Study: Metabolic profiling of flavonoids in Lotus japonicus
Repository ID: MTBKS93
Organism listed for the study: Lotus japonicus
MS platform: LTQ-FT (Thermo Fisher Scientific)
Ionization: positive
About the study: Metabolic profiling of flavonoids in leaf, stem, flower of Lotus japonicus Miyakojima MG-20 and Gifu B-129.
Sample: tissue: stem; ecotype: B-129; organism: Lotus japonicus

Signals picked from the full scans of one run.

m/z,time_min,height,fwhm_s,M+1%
269.3481,19.83,1.4e4,16,-
409.6420,19.83,1.3e4,15,-
444.1403,19.83,9.1e3,7,-
497.6512,19.85,2.6e4,14,-
547.1800,19.86,1.4e4,22,-
304.6408,19.86,1.1e4,28,-
489.6653,19.88,1.8e4,18,-
270.6014,19.88,1.4e4,19,53
269.0960,19.89,3.0e4,22,-
551.1727,19.91,3.2e4,25,-
269.0971,19.91,2.3e4,26,-
204.3193,19.91,1.1e4,23,-
552.1720,19.92,2.2e4,6,-
539.6959,19.92,2.1e4,26,-
530.2026,19.92,1.8e4,20,-
563.1822,19.94,2.6e4,30,-
550.6766,19.94,2.2e4,26,-
308.0002,19.94,1.4e4,17,-
547.1819,19.94,1.2e4,9,-
538.6833,19.95,2.8e4,25,-
422.6199,19.95,2.3e4,27,34
298.0685,19.95,2.0e4,8,-
543.1760,19.95,2.0e4,30,-
572.1294,19.95,1.8e4,18,-
405.2075,19.95,9.3e3,26,-
400.6501,19.95,8.5e3,28,-
421.6206,19.97,3.4e4,27,41
545.6737,19.97,1.8e4,11,-
259.6094,19.99,1.6e4,3,-
449.2241,19.99,1.0e4,8,-
530.7039,19.99,8.9e3,7,-
543.2051,20.00,8.9e3,7,-
279.0861,20.02,1.4e4,14,-
235.1803,20.06,1.1e4,11,-
380.0318,20.06,9.3e3,13,-
271.1877,20.14,1.5e4,13,-
308.0003,20.14,1.5e4,9,-
309.9973,20.20,1.6e4,10,-
235.1802,20.21,1.4e4,9,16
378.0349,20.23,2.3e4,62,-
271.1875,20.23,1.3e4,4,20
249.2057,20.24,1.5e4,22,-
444.1473,20.24,9.1e3,26,-
282.0946,20.28,1.4e4,13,-
441.2077,20.31,1.4e4,9,-
446.1629,20.31,1.2e4,10,21
376.0378,20.33,2.1e4,35,-
309.9974,20.33,1.5e4,16,-
235.1802,20.35,1.4e4,8,19
308.0003,20.42,1.4e4,6,-
249.2057,20.42,1.2e4,4,-
277.1392,20.47,1.6e4,12,-
282.0945,20.47,1.1e4,13,-
376.0377,20.50,1.9e4,5,-
416.1524,20.52,8.4e3,11,-
235.1802,20.54,1.4e4,5,26
271.1877,20.57,1.8e4,31,-
277.1391,20.61,1.3e4,5,-
309.9975,20.64,1.6e4,20,15
249.2057,20.66,1.2e4,4,-
611.1390,20.69,9.1e3,12,-
235.1802,20.71,1.3e4,6,18
586.1220,20.71,9.5e3,8,19
455.1157,20.78,8.7e3,8,23
277.1392,20.80,1.2e4,9,-
249.2057,20.85,1.3e4,15,-
434.1589,20.86,8.1e3,63,-
271.1877,20.88,1.7e4,9,-
376.0378,20.90,2.2e4,31,-
235.1803,20.93,1.5e4,20,-
277.1392,20.97,1.3e4,14,-
446.1630,21.04,3.0e4,10,19
441.2076,21.04,1.6e4,11,18
271.1877,21.04,1.5e4,8,-
746.2341,21.07,1.8e4,17,-
235.1802,21.14,1.3e4,6,-
308.0003,21.16,1.5e4,8,-
376.0378,21.18,2.6e4,11,-
271.1877,21.19,2.1e4,16,-
249.2058,21.19,1.4e4,35,15
235.1803,21.21,1.5e4,26,-
541.1522,21.23,1.1e4,9,21
617.1260,21.23,9.5e3,11,-
297.5724,21.23,8.8e3,11,25
376.0378,21.26,2.4e4,7,-
277.1392,21.32,1.0e4,30,-
309.9975,21.33,1.6e4,34,-
439.1919,21.35,2.2e4,11,20
444.1473,21.37,2.3e4,11,23
271.1877,21.37,1.7e4,21,-
376.0378,21.42,2.3e4,8,-
506.1865,21.46,1.2e4,8,22
511.1418,21.47,8.9e3,10,26
915.1965,21.63,9.4e3,12,53
249.2058,21.65,1.4e4,12,-
376.0378,21.72,2.3e4,16,-
308.0004,21.79,1.5e4,23,-
235.1803,21.81,1.6e4,23,21
540.9464,21.82,8.9e3,95,-
818.9809,21.86,3.6e4,14,-
260.1126,21.87,2.8e4,47,12
378.0349,21.87,2.5e4,76,-
414.1368,21.87,1.1e4,9,16
374.1696,21.87,1.1e4,8,42
492.2324,21.89,1.0e4,6,33
812.9894,21.91,2.8e4,14,28
819.9850,21.93,1.2e4,11,-
540.6119,21.93,1.1e4,132,-
1118.7201,21.93,1.0e4,126,-
820.9779,21.94,1.3e4,12,26
376.0378,22.00,2.3e4,15,23
309.9973,22.01,1.7e4,7,-
235.1802,22.05,1.7e4,10,-
249.2058,22.07,1.3e4,9,-
376.0378,22.10,2.6e4,19,-
271.1877,22.12,1.8e4,20,-
805.2021,22.14,8.5e3,8,37
235.1802,22.19,1.6e4,6,-
309.9974,22.19,1.5e4,5,-
249.2057,22.19,1.3e4,15,-
308.0004,22.22,1.5e4,16,-
757.2176,22.24,1.0e4,8,32
516.1755,22.26,1.1e4,11,-
586.1220,22.28,2.7e4,9,27
309.9974,22.35,1.3e4,4,-
308.0004,22.45,1.6e4,18,-
271.1877,22.47,1.9e4,21,17
235.1803,22.47,1.7e4,12,-
249.2058,22.55,1.4e4,27,-
401.1206,22.55,8.6e3,14,-
309.9975,22.57,1.5e4,25,17
1119.7236,22.57,8.8e3,74,-
279.1543,22.61,2.7e4,5,-
607.2019,22.61,1.2e4,6,-
541.7164,22.61,8.3e3,12,-
573.2500,22.64,1.1e4,10,-
1103.7002,22.64,8.2e3,79,-
541.2150,22.66,1.5e4,30,-
554.1955,22.66,1.2e4,23,53
549.7100,22.66,1.2e4,10,-
549.2113,22.66,1.0e4,23,-
543.7272,22.66,9.8e3,6,-
578.2051,22.66,8.3e3,7,-
757.2181,22.67,2.5e4,8,31
424.6441,22.67,2.2e4,24,-
577.1696,22.67,1.6e4,7,-
284.1044,22.67,9.5e3,9,-
550.1986,22.69,2.1e4,24,-
325.1123,22.69,1.7e4,6,-
425.6435,22.69,1.3e4,24,-
271.3623,22.69,1.1e4,11,-
414.1305,22.69,1.1e4,7,-
411.6566,22.70,1.5e4,13,47
271.1092,22.70,1.2e4,11,-
525.2534,22.70,1.0e4,4,-
409.1815,22.72,2.9e4,9,-
260.1126,22.72,2.0e4,26,-
424.1746,22.72,1.7e4,6,-
900.2048,22.73,1.6e4,17,-
1203.2588,22.73,1.2e4,13,64
534.2340,22.75,2.5e4,22,49
420.1502,22.75,2.2e4,26,-
262.1264,22.75,1.2e4,13,-
325.1366,22.75,1.1e4,6,-
550.7002,22.75,1.1e4,24,-
430.1106,22.75,8.5e3,7,-
672.7673,22.76,1.1e4,20,81
325.1126,22.78,3.2e4,6,-
424.1749,22.78,2.8e4,8,-
271.1116,22.78,2.7e4,17,-
272.6156,22.78,2.6e4,12,29
300.0841,22.78,2.4e4,8,-
551.2117,22.78,1.9e4,25,-
272.6137,22.78,1.3e4,8,57
808.3282,22.78,1.2e4,23,-
212.0905,22.78,1.1e4,8,-
212.0915,22.78,1.1e4,7,-
555.2121,22.78,9.1e3,22,-
262.1251,22.80,1.0e4,13,-
595.1441,22.81,3.0e4,10,31
325.1368,22.81,1.4e4,7,-
536.1969,22.81,1.2e4,8,-
282.0946,22.81,1.0e4,19,-
541.1523,22.83,1.7e4,7,-
567.2136,22.84,2.5e4,26,-
271.3628,22.84,1.2e4,20,-
899.2015,22.86,3.0e4,19,-
300.0841,22.86,2.1e4,7,-
609.2668,22.86,1.8e4,118,-
612.1739,22.86,1.4e4,22,-
680.7692,22.86,1.2e4,16,-
540.6120,22.86,9.5e3,6,-
542.2055,22.86,9.1e3,17,-
547.2390,22.86,8.4e3,11,-
542.7145,22.87,2.5e4,23,35
272.6165,22.87,2.1e4,17,31
280.1583,22.87,2.0e4,6,-
411.6568,22.87,1.4e4,10,-
553.7062,22.87,1.3e4,22,-
544.2193,22.87,1.2e4,26,-
275.1047,22.87,1.1e4,22,-
614.1710,22.87,9.2e3,11,-
336.3920,22.87,8.8e3,6,-
803.3432,22.89,1.3e4,12,-
271.1122,22.90,2.4e4,13,18
468.1454,22.90,1.4e4,26,-
549.7108,22.92,1.1e4,15,-
425.1454,22.92,1.1e4,8,-
307.0809,22.94,1.2e4,8,-
249.2058,22.94,1.1e4,18,-
623.7509,22.95,1.5e4,11,-
424.1475,22.95,1.3e4,25,-
789.2076,22.95,1.2e4,9,-
631.2356,22.95,9.9e3,9,-
464.1760,22.97,2.1e4,9,35
260.1126,22.97,1.9e4,29,-
492.6886,22.97,1.1e4,10,-
707.2836,22.97,1.0e4,10,-
480.9832,22.98,8.3e3,14,-
634.7332,22.98,8.1e3,5,69
623.2490,23.00,2.4e4,9,-
1118.7206,23.00,1.0e4,88,-
577.1696,23.00,8.9e3,8,-
869.3366,23.00,8.3e3,7,-
447.1665,23.02,8.6e3,13,-
308.0004,23.03,1.6e4,10,-
309.9974,23.03,1.6e4,21,-
607.2017,23.03,1.2e4,11,-
814.9867,23.08,3.5e4,29,29
818.9809,23.08,1.8e4,59,36
812.9895,23.08,1.4e4,52,-
304.6417,23.08,8.8e3,24,-
308.0004,23.16,1.6e4,15,-
235.1802,23.16,1.5e4,10,-
271.1877,23.18,1.7e4,22,-
356.1914,23.18,9.0e3,9,-
361.1466,23.18,8.8e3,9,-
249.2058,23.21,1.5e4,19,20
309.9974,23.23,1.7e4,17,-
811.1893,23.23,1.2e4,7,41
431.2249,23.27,1.4e4,8,-
279.1547,23.30,1.4e4,9,-
249.2058,23.42,1.4e4,16,-
308.0003,23.43,1.6e4,7,-
737.2179,23.43,8.5e3,8,39
309.9974,23.47,1.6e4,11,-
271.1877,23.49,1.8e4,19,-
235.1802,23.50,1.6e4,18,-
780.3251,23.52,1.6e4,8,29
530.1912,23.52,1.2e4,10,-
376.0379,23.53,2.7e4,89,-
540.9464,23.53,8.6e3,31,-
308.0004,23.55,1.8e4,12,-
279.1549,23.55,1.0e4,18,-
249.2058,23.58,1.4e4,11,-
409.2430,23.62,3.1e4,9,20
431.2249,23.62,1.8e4,8,22
235.1802,23.65,1.6e4,9,-
309.9973,23.65,1.4e4,4,21
723.2024,23.67,2.6e4,11,38
591.1492,23.67,1.8e4,16,30
308.0003,23.71,2.0e4,5,-
378.0349,23.77,2.5e4,73,22
235.1803,23.79,1.7e4,22,-
737.2180,23.83,8.7e3,8,39
441.2076,23.84,3.1e4,11,16
427.1572,23.84,1.3e4,10,-
446.1630,23.86,2.7e4,10,16
376.0377,23.88,2.3e4,4,-
260.1127,23.88,1.5e4,24,-
625.1759,23.95,1.3e4,8,32
249.2058,23.98,1.6e4,23,13
522.1815,24.00,1.7e4,8,25
271.1878,24.02,1.9e4,30,-
527.1367,24.02,1.2e4,7,-
795.1946,24.07,2.7e4,9,41
449.1075,24.07,1.2e4,7,33
1187.2642,24.12,9.8e3,16,71
378.0349,24.14,2.4e4,15,-
249.2058,24.18,1.6e4,6,-
249.2058,24.33,1.6e4,11,19
235.1803,24.35,1.8e4,20,-
805.2022,24.35,9.0e3,8,-
378.0349,24.37,2.7e4,66,-
376.0379,24.37,2.5e4,30,-
449.1076,24.40,3.0e4,7,23
386.6070,24.40,2.4e4,8,33
611.1602,24.40,1.7e4,7,28
260.1127,24.40,1.4e4,19,-
386.6031,24.40,1.0e4,7,76
308.0004,24.42,1.7e4,37,-
235.1803,24.44,1.7e4,9,-
540.6119,24.44,1.1e4,100,-
753.1655,24.45,1.6e4,14,37
249.2057,24.45,1.4e4,5,-
271.1877,24.50,2.1e4,12,-
665.1319,24.58,1.3e4,7,30
235.1803,24.59,1.4e4,10,19
595.1442,24.61,1.4e4,8,30
847.2392,24.65,2.5e4,7,55
543.2180,24.65,1.3e4,7,-
813.2912,24.66,2.7e4,7,42
309.9975,24.66,1.8e4,19,-
799.2335,24.66,1.3e4,11,38
308.0003,24.66,1.2e4,6,-
1139.6494,24.66,1.2e4,22,67
611.2870,24.68,1.2e4,26,-
271.1877,24.70,1.1e4,9,-
206.1000,24.70,9.7e3,6,-
652.2264,24.70,8.5e3,9,-
466.2181,24.71,1.6e4,17,35
409.1815,24.71,1.5e4,9,28
483.2334,24.71,1.0e4,10,-
841.3240,24.71,8.7e3,10,-
464.2024,24.73,2.4e4,17,27
632.2500,24.73,1.8e4,7,102
1306.7855,24.73,1.5e4,11,41
304.6403,24.73,1.1e4,89,-
304.6420,24.73,1.1e4,7,-
677.1863,24.73,9.8e3,10,-
706.2122,24.74,2.5e4,9,36
675.1895,24.74,2.2e4,8,-
667.1956,24.74,2.1e4,10,45
651.2232,24.74,2.1e4,10,-
821.4049,24.74,1.2e4,13,75
674.1897,24.74,1.1e4,10,-
870.2767,24.74,9.7e3,8,47
304.6405,24.76,1.2e4,36,36
1305.7827,24.78,1.7e4,14,-
671.2439,24.78,9.5e3,8,-
235.1802,24.79,1.5e4,7,-
543.2542,24.79,1.2e4,10,-
405.2076,24.79,9.2e3,126,-
411.2487,24.81,1.5e4,16,-
657.2283,24.83,1.8e4,15,-
1007.3119,24.83,1.0e4,8,59
993.2966,24.84,3.6e4,8,44
271.1876,24.84,1.4e4,4,-
383.1336,24.84,9.9e3,8,41
669.1917,24.84,8.6e3,9,-
789.2073,24.86,2.8e4,9,28
235.1802,24.86,1.2e4,5,-
260.1125,24.86,8.9e3,12,-
651.2389,24.87,1.5e4,9,39
205.0971,24.92,3.1e4,7,-
448.1936,24.92,2.4e4,9,21
249.2057,24.92,1.3e4,14,-
235.1803,24.94,1.6e4,12,19
309.9974,24.96,1.7e4,8,-
308.0004,24.97,1.6e4,15,-
260.1125,24.99,1.1e4,8,-
706.2123,25.01,2.4e4,9,33
309.9974,25.02,1.6e4,7,-
376.0378,25.08,2.6e4,42,-
445.1782,25.11,1.7e4,6,35
260.1126,25.11,1.3e4,8,-
643.1499,25.13,2.2e4,8,29
1187.2643,25.15,1.1e4,15,78
803.2230,25.16,2.9e4,8,37
235.1802,25.16,1.7e4,9,-
271.1877,25.18,2.1e4,31,16
410.0902,25.18,1.5e4,9,21
260.1126,25.18,1.1e4,6,-
825.2047,25.18,9.6e3,7,46
924.2368,25.22,9.4e3,7,-
309.9975,25.23,1.5e4,15,-
260.1126,25.34,1.0e4,10,-
331.1017,25.34,9.4e3,5,-
331.1022,25.39,1.4e4,8,19
376.0379,25.43,2.6e4,28,-
308.0004,25.43,1.7e4,20,-
309.9974,25.43,1.6e4,8,-
249.2058,25.43,1.5e4,31,-
378.0348,25.46,2.9e4,7,-
757.2181,25.46,8.5e3,7,-
672.1440,25.48,1.2e4,8,-
365.1204,25.48,8.2e3,9,-
814.9868,25.50,3.4e4,23,35
413.0167,25.50,1.2e4,11,-
389.0502,25.51,2.3e4,11,16
346.1495,25.51,8.9e3,8,-
818.9810,25.53,2.0e4,24,31
405.0225,25.53,1.9e4,12,-
235.1803,25.53,1.8e4,20,-
271.1877,25.55,1.6e4,6,-
718.2910,25.56,1.9e4,8,42
812.9896,25.56,1.4e4,25,-
723.2464,25.58,1.6e4,8,32
323.0731,25.60,2.9e4,5,-
1155.2745,25.60,1.0e4,12,66
249.2058,25.61,1.7e4,16,-
514.0864,25.61,1.1e4,11,27
935.4017,25.63,2.6e4,8,71
380.0320,25.63,1.1e4,211,-
452.1860,25.63,9.8e3,7,46
441.6044,25.65,9.6e3,13,49
476.1759,25.65,8.8e3,11,39
623.1578,25.67,3.0e4,8,27
655.0949,25.67,1.3e4,9,32
639.1228,25.67,1.2e4,9,34
